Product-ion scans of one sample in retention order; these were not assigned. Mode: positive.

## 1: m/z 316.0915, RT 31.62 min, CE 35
top [>70%]: 297.128, 261.033, 298.352, 273.088
high [30-70%]: 306.788, 299.945, 275.041, 271.236, 288.147, 234.291
mid [10-30%]: 271.936, 302.752, 287.329, 213.121

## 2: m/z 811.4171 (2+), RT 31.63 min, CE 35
top [>70%]: 736.635
high [30-70%]: 680.047
mid [10-30%]: 788.234, 737.635, 1164.570, 722.648, 1165.568
low [<10%]: 680.961, 1065.510, 793.472, 666.530, 665.886, 1221.646, 727.724

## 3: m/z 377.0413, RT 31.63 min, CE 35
top [>70%]: 308.910
mid [10-30%]: 307.915

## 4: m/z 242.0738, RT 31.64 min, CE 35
top [>70%]: 200.916
high [30-70%]: 168.062, 213.913
mid [10-30%]: 204.001, 205.934, 199.056, 221.804, 232.903, 220.891, 168.915, 217.883, 227.251, 139.978
low [<10%]: 236.238

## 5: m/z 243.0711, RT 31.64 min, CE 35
top [>70%]: 225.151, 202.005
high [30-70%]: 198.985
mid [10-30%]: 234.110, 212.801, 227.796, 77.111, 219.923, 221.127, 201.158
low [<10%]: 231.266, 137.142, 172.206, 106.915

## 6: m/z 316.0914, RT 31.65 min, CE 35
top [>70%]: 298.223, 288.358
high [30-70%]: 274.960, 297.210, 261.126, 269.946, 307.917, 272.984, 272.157, 295.217, 279.308
mid [10-30%]: 300.132, 284.248, 274.067

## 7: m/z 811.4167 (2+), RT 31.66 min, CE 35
top [>70%]: 736.618
high [30-70%]: 680.088
mid [10-30%]: 788.025, 737.561, 1165.555, 666.092, 1164.513, 722.701
low [<10%]: 681.007, 1221.526, 793.144, 1065.505, 1066.573, 793.946

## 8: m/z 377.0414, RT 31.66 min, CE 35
top [>70%]: 308.954
high [30-70%]: 307.950

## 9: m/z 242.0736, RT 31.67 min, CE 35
top [>70%]: 204.055
high [30-70%]: 199.090, 201.039, 234.250, 200.183, 207.996, 206.014, 157.025, 180.028, 214.256, 221.813, 168.168, 186.182, 221.194

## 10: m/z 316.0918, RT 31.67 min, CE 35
top [>70%]: 298.089, 260.981, 297.254
high [30-70%]: 288.173, 273.151
mid [10-30%]: 275.153, 228.171, 216.108, 300.110, 272.074, 304.957, 244.110, 151.129, 203.019

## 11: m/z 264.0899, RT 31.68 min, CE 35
top [>70%]: 248.971
low [<10%]: 218.162, 246.159, 223.056, 189.956, 235.788, 245.196

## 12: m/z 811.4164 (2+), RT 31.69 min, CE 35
top [>70%]: 736.599
high [30-70%]: 680.092
mid [10-30%]: 737.559, 1164.536, 788.131, 666.003, 681.108
low [<10%]: 793.210, 1165.528, 723.093, 1065.457, 789.097, 801.786, 794.169

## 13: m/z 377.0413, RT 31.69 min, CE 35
top [>70%]: 309.087
high [30-70%]: 308.119

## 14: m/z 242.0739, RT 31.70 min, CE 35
top [>70%]: 224.217, 201.161, 206.123
high [30-70%]: 221.117, 204.030
mid [10-30%]: 226.978, 184.929, 215.242, 171.135, 199.096, 174.066, 159.018, 84.090, 178.108

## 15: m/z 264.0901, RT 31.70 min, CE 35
top [>70%]: 248.984
low [<10%]: 246.245, 251.044

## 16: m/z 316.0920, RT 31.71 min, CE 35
top [>70%]: 298.336
high [30-70%]: 297.344, 274.966, 288.201, 273.068, 306.719, 260.979
mid [10-30%]: 278.935, 260.141, 279.993, 185.105
low [<10%]: 291.015, 194.038, 134.157

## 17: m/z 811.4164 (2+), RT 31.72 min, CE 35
top [>70%]: 736.590
high [30-70%]: 680.084
mid [10-30%]: 788.192, 1164.587, 722.786, 737.553, 666.031
low [<10%]: 681.028, 1165.579, 1221.522, 1065.562, 793.159, 1222.605, 727.736

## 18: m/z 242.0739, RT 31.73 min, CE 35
top [>70%]: 200.992
high [30-70%]: 224.276
mid [10-30%]: 233.257, 206.112, 214.146, 186.168, 225.151, 93.084, 185.114, 204.983, 197.190, 220.932, 199.184, 218.972

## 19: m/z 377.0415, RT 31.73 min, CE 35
top [>70%]: 308.983
high [30-70%]: 308.006

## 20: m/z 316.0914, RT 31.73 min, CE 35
top [>70%]: 298.230
high [30-70%]: 297.327, 273.001
mid [10-30%]: 274.755, 260.920, 280.197, 301.307, 287.276, 188.020, 288.100, 177.119, 270.050
low [<10%]: 134.145, 236.770

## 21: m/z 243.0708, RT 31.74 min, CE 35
top [>70%]: 225.197
high [30-70%]: 202.068, 234.803, 214.942, 199.155
mid [10-30%]: 208.916, 200.126, 213.998
low [<10%]: 172.177, 201.016, 153.040, 211.007, 187.215, 144.022

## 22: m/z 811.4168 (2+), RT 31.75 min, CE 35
top [>70%]: 737.036, 736.313
high [30-70%]: 680.552, 679.779, 788.159
mid [10-30%]: 1164.515, 722.647, 1165.579, 665.838, 1221.599, 666.542, 801.675, 1065.505
low [<10%]: 793.174

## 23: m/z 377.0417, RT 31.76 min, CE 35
top [>70%]: 308.963
high [30-70%]: 308.011

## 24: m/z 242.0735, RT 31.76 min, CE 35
top [>70%]: 224.106
high [30-70%]: 232.991, 203.929, 201.111, 214.039
mid [10-30%]: 182.149, 235.151, 129.124, 186.034, 152.181, 116.109, 197.892, 132.138, 178.136

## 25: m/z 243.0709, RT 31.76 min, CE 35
top [>70%]: 225.224, 235.142, 201.920
high [30-70%]: 199.089
mid [10-30%]: 235.756, 221.226, 214.776, 234.183, 169.068, 197.028
low [<10%]: 199.846, 217.174, 188.170, 227.268

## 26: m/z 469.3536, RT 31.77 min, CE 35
top [>70%]: 453.112
high [30-70%]: 424.927
mid [10-30%]: 454.127, 425.823, 452.339, 451.110, 355.079
low [<10%]: 324.997, 353.122, 376.813, 450.418, 424.232, 380.210, 428.147

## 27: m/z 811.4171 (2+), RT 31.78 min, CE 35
top [>70%]: 736.356, 680.100, 737.051
mid [10-30%]: 1164.566, 722.636, 788.551, 1165.527, 787.867, 665.795, 681.045, 666.630, 1065.435, 793.255, 1221.539

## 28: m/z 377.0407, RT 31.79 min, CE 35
top [>70%]: 309.009
high [30-70%]: 308.024

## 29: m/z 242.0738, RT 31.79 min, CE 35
top [>70%]: 224.083
mid [10-30%]: 206.139, 204.055, 200.992, 199.237, 196.134, 169.151, 234.100, 210.019, 176.090, 225.238, 163.059
low [<10%]: 197.026, 223.138

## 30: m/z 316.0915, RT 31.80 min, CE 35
top [>70%]: 297.228
high [30-70%]: 261.129, 273.117, 280.240
mid [10-30%]: 132.155, 299.319, 279.310, 287.829, 253.762, 252.874, 258.203
low [<10%]: 270.265, 95.121, 229.171

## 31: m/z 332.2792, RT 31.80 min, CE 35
top [>70%]: 314.289
low [<10%]: 132.109, 296.226

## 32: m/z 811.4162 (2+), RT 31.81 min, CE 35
top [>70%]: 736.594
high [30-70%]: 680.086
mid [10-30%]: 737.455, 788.143, 1164.616, 666.106
low [<10%]: 681.011, 793.538, 1165.577, 723.084, 1221.667, 801.804, 1065.501, 1066.539

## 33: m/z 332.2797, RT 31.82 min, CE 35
top [>70%]: 314.277
low [<10%]: 132.173, 296.317

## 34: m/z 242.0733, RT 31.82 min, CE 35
top [>70%]: 223.875, 201.083
high [30-70%]: 199.246, 204.162, 180.046
mid [10-30%]: 169.188, 225.088, 168.066, 172.177, 212.080, 176.986, 148.142, 198.093, 110.129

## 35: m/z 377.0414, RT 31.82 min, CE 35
top [>70%]: 309.013
high [30-70%]: 308.039

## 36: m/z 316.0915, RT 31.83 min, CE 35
top [>70%]: 297.334
mid [10-30%]: 298.373, 261.070, 273.171, 288.118, 249.152, 133.169
low [<10%]: 269.724, 274.965, 306.763, 268.092, 249.814, 274.167, 300.200

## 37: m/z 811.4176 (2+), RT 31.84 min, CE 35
top [>70%]: 737.166, 736.319
high [30-70%]: 679.900, 680.589
mid [10-30%]: 1164.542, 666.078, 1165.576, 787.847, 722.696, 788.618, 1065.484
low [<10%]: 792.874, 793.872, 802.021

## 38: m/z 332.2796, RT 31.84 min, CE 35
top [>70%]: 314.240
low [<10%]: 132.154, 296.243

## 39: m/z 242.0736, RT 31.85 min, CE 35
top [>70%]: 224.158, 201.041
high [30-70%]: 204.112, 206.099, 211.126
mid [10-30%]: 232.932, 227.003, 218.981, 238.029, 171.118, 205.184, 158.114, 196.966, 168.128

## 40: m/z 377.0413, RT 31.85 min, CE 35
top [>70%]: 308.986
mid [10-30%]: 307.983

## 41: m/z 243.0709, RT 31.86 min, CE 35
top [>70%]: 202.062
mid [10-30%]: 212.757, 199.060, 211.056, 146.975
low [<10%]: 130.082, 167.017, 198.008, 214.146, 231.020, 172.086, 155.120, 216.200, 197.225

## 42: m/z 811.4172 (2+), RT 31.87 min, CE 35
top [>70%]: 736.345, 737.011
high [30-70%]: 679.818, 680.622, 788.164
mid [10-30%]: 1164.492, 722.617, 666.111, 793.166, 1165.530, 801.645, 1221.541
low [<10%]: 1065.497, 1066.516

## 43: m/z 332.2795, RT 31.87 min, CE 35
top [>70%]: 314.228
low [<10%]: 132.136, 296.298

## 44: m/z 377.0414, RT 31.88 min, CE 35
top [>70%]: 308.968
high [30-70%]: 307.952

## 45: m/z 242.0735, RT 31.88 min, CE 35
top [>70%]: 201.021
high [30-70%]: 205.974, 224.252, 157.172, 186.044, 198.177
mid [10-30%]: 204.022, 213.907, 123.122, 209.124, 234.882, 168.011, 201.995, 234.103

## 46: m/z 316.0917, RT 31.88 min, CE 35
top [>70%]: 297.303
high [30-70%]: 298.251, 279.212, 132.176, 261.086, 274.745
mid [10-30%]: 295.045, 272.976, 133.164, 270.151, 296.234
low [<10%]: 268.178, 286.119, 249.170

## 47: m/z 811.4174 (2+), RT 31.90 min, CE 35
top [>70%]: 736.556
high [30-70%]: 680.113
mid [10-30%]: 737.450, 1164.535, 722.601, 788.530
low [<10%]: 787.812, 1165.521, 665.873, 681.060, 1221.505, 793.203, 801.680, 1065.462

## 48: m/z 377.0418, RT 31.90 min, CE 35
top [>70%]: 309.003
high [30-70%]: 308.132

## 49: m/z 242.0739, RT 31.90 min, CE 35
top [>70%]: 200.972, 221.273
high [30-70%]: 224.249, 212.079, 205.952
mid [10-30%]: 233.003, 203.907, 208.193, 177.225, 185.225, 234.222, 157.184, 191.016, 183.009

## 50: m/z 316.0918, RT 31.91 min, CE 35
top [>70%]: 297.314
high [30-70%]: 274.898, 261.025
mid [10-30%]: 288.258, 279.296, 132.089, 293.193, 244.252, 272.982
low [<10%]: 308.294, 300.140, 274.195, 133.112, 286.265

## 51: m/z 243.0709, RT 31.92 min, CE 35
top [>70%]: 225.177, 202.055
high [30-70%]: 235.018, 215.090
mid [10-30%]: 197.079, 198.991, 163.194, 229.048, 153.037, 180.836, 221.870, 102.113
low [<10%]: 173.047, 201.023

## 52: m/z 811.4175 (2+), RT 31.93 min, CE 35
top [>70%]: 736.622
mid [10-30%]: 680.521, 679.789, 788.106, 1164.566, 737.449, 722.616, 1165.553
low [<10%]: 793.213, 665.798, 801.681, 788.964, 1065.509, 666.481

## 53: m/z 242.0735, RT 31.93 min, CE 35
top [>70%]: 201.077
high [30-70%]: 224.014, 203.989
mid [10-30%]: 225.124, 196.056, 214.146, 206.038, 169.069, 229.736, 199.003, 223.123, 200.154, 176.139, 202.019

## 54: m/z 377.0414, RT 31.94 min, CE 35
top [>70%]: 308.979
mid [10-30%]: 307.997

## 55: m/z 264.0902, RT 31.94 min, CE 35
top [>70%]: 248.994
low [<10%]: 246.303

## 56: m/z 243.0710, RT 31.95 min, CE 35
top [>70%]: 202.034, 235.188
high [30-70%]: 225.182
mid [10-30%]: 204.999, 197.120, 214.170, 203.167, 220.956, 159.161
low [<10%]: 211.174, 199.045, 121.120, 144.981, 157.171

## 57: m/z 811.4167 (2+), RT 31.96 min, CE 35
top [>70%]: 736.596
high [30-70%]: 680.500
mid [10-30%]: 679.820, 788.189, 737.476, 1164.541, 722.628, 666.091, 1165.575
low [<10%]: 793.571, 801.682, 1065.483, 1222.630, 1221.578

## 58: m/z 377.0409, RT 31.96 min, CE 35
top [>70%]: 309.002
high [30-70%]: 307.974

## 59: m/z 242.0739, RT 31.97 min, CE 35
top [>70%]: 223.885, 233.793
high [30-70%]: 204.091, 205.992, 224.913, 201.116
mid [10-30%]: 95.108, 197.879, 218.164, 214.205, 228.219, 196.225, 234.729, 88.076

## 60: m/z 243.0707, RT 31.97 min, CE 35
top [>70%]: 202.000
high [30-70%]: 225.244, 235.050
mid [10-30%]: 197.167, 215.014, 233.912, 198.907, 222.775, 216.157, 227.774
low [<10%]: 213.022, 185.047, 173.196, 171.103

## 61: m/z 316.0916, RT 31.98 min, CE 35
top [>70%]: 297.188
high [30-70%]: 260.950, 306.754, 298.309
mid [10-30%]: 294.095, 282.151, 296.003, 273.114, 267.843, 270.132, 189.208, 303.848, 275.229, 280.223

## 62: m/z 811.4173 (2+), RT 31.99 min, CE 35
top [>70%]: 736.596
mid [10-30%]: 680.516, 679.778, 737.479, 788.125, 1164.518, 722.662, 666.077, 1165.529
low [<10%]: 1065.352, 1221.557, 788.989, 793.537, 802.061

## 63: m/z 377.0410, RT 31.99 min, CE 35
top [>70%]: 308.926
high [30-70%]: 307.935

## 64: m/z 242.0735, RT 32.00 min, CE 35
top [>70%]: 224.151, 201.019, 199.991, 220.791
high [30-70%]: 214.060, 185.059, 225.054, 210.164, 202.040, 204.160
mid [10-30%]: 198.868, 219.009, 230.244, 233.186

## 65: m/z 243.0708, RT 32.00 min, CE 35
top [>70%]: 201.940, 225.229
high [30-70%]: 235.113
mid [10-30%]: 235.750, 227.127, 233.953, 212.021, 214.933, 173.214, 200.118
low [<10%]: 165.184, 202.968, 199.071, 197.126

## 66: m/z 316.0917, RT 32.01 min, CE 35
top [>70%]: 298.353
high [30-70%]: 273.269
mid [10-30%]: 274.952, 260.795, 270.038, 301.330, 272.149, 308.268, 304.047, 274.236, 252.005, 204.174, 251.113, 256.986

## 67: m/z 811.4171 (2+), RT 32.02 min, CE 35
top [>70%]: 736.636
high [30-70%]: 680.083
mid [10-30%]: 737.533, 1164.575, 722.736
low [<10%]: 788.675, 681.019, 787.873, 1165.566, 1065.476, 793.184, 666.456, 665.779, 801.762

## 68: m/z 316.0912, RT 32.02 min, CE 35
top [>70%]: 298.245, 280.194
high [30-70%]: 261.066, 297.249, 255.095, 273.193, 270.242, 274.891
mid [10-30%]: 203.930, 279.257, 295.901, 299.979, 165.056, 256.010

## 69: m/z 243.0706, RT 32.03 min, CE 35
top [>70%]: 235.191, 201.902
high [30-70%]: 225.163
low [<10%]: 145.135, 173.048, 213.015, 197.194, 234.121, 208.110, 207.225, 183.148, 215.092, 198.926, 185.144

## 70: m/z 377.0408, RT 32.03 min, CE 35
top [>70%]: 308.954
high [30-70%]: 307.968

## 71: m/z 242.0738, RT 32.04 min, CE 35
top [>70%]: 224.185, 206.074, 201.045
high [30-70%]: 157.076, 214.102
mid [10-30%]: 204.128, 196.928, 199.040, 235.200, 195.913, 186.112, 93.118, 179.170, 162.145

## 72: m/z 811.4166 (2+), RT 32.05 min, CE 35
top [>70%]: 736.570
mid [10-30%]: 680.543, 679.779, 737.587, 1164.538, 788.068, 666.088, 722.533, 793.453, 1165.578
low [<10%]: 801.774, 1221.591, 789.019, 1065.432

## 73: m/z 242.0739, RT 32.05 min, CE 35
top [>70%]: 224.163
high [30-70%]: 214.145, 201.037
mid [10-30%]: 183.793, 206.132, 225.195, 199.128, 157.066, 205.117, 200.139, 222.125, 207.833
low [<10%]: 234.012, 202.072

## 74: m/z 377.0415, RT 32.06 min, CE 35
top [>70%]: 308.983
high [30-70%]: 308.051

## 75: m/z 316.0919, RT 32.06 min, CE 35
top [>70%]: 298.231, 261.000
high [30-70%]: 297.184, 275.035, 288.011, 270.108, 273.020
mid [10-30%]: 296.345, 279.188, 280.307, 271.761, 295.143, 242.307, 274.083

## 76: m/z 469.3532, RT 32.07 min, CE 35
top [>70%]: 452.958
high [30-70%]: 424.833, 454.025, 451.126
mid [10-30%]: 454.964
low [<10%]: 437.460, 425.966, 419.075, 354.716, 427.918, 460.364, 358.392, 377.137, 381.215

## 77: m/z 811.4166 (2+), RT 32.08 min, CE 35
top [>70%]: 736.577
mid [10-30%]: 680.496, 679.867, 1164.529, 737.536, 788.598, 787.870
low [<10%]: 1165.536, 666.071, 723.128, 722.352, 1065.478, 1221.589, 801.756

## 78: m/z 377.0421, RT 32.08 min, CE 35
top [>70%]: 308.931
high [30-70%]: 307.926

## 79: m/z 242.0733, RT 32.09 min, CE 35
top [>70%]: 201.077, 224.244
high [30-70%]: 201.955
mid [10-30%]: 224.990, 212.064, 198.053, 205.819, 169.021, 214.185, 223.239, 204.178, 177.056, 210.232, 180.837

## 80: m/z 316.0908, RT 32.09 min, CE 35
top [>70%]: 298.315
high [30-70%]: 261.018, 275.147, 280.170, 257.100, 297.148, 274.284
mid [10-30%]: 279.155, 270.183, 272.893, 287.795, 256.202, 312.096, 263.152

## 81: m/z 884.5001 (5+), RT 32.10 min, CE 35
top [>70%]: 1089.280
mid [10-30%]: 817.157, 1088.678, 576.888
low [<10%]: 981.412, 1152.550, 1090.583, 1126.674, 1039.453, 845.383, 1127.324

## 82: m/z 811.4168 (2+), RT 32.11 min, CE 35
top [>70%]: 736.578
high [30-70%]: 680.520
mid [10-30%]: 679.777, 737.489, 788.063, 1164.536, 722.680
low [<10%]: 1165.553, 801.667, 665.808, 1221.547, 666.411, 1065.472, 793.674

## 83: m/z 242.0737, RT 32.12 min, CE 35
top [>70%]: 200.870
high [30-70%]: 224.154, 202.121
mid [10-30%]: 203.981, 227.148, 221.200, 193.200, 216.055, 210.112, 205.949, 214.119
low [<10%]: 181.202, 212.929, 88.063

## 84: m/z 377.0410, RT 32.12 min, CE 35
top [>70%]: 308.976
high [30-70%]: 307.958

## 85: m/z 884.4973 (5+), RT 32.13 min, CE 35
top [>70%]: 1089.251
mid [10-30%]: 817.215, 576.837
low [<10%]: 981.411, 1152.553, 520.296

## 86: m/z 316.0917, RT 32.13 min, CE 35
top [>70%]: 298.241
high [30-70%]: 260.985, 287.954, 297.167
mid [10-30%]: 275.164, 280.055, 257.087, 270.140, 279.148, 212.145, 288.708, 245.902, 273.113
low [<10%]: 285.008

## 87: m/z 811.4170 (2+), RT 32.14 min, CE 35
top [>70%]: 736.362, 737.113
high [30-70%]: 680.101
mid [10-30%]: 1164.537, 666.127, 722.729, 681.106, 788.642, 787.851, 1165.566, 1221.477, 1065.480, 793.132
low [<10%]: 1222.556

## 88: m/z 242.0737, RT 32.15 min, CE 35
top [>70%]: 224.115, 201.039
high [30-70%]: 204.182
mid [10-30%]: 168.022, 185.165, 182.180, 157.109, 199.136, 222.198, 206.106, 202.038, 230.043, 219.776, 228.133

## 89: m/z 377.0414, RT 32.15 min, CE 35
top [>70%]: 308.959
high [30-70%]: 307.964

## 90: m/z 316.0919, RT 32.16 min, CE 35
top [>70%]: 298.248
high [30-70%]: 260.951, 297.124
mid [10-30%]: 280.278, 287.996, 306.905, 292.941, 279.170, 300.028, 272.136, 273.007, 177.061, 256.931
low [<10%]: 203.797

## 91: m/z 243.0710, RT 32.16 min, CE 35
top [>70%]: 234.977, 225.114, 202.113
mid [10-30%]: 201.104, 197.078, 203.092, 215.133, 80.947
low [<10%]: 196.118, 173.064, 143.155, 227.078, 183.098, 97.027

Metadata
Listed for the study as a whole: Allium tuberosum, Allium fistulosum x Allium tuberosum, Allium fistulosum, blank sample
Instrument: LTQ-FT (Thermo Fisher Scientific)
Sample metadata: tissue: leaf; organism: Allium fistulosum; cultivar: Nissatonegi
Data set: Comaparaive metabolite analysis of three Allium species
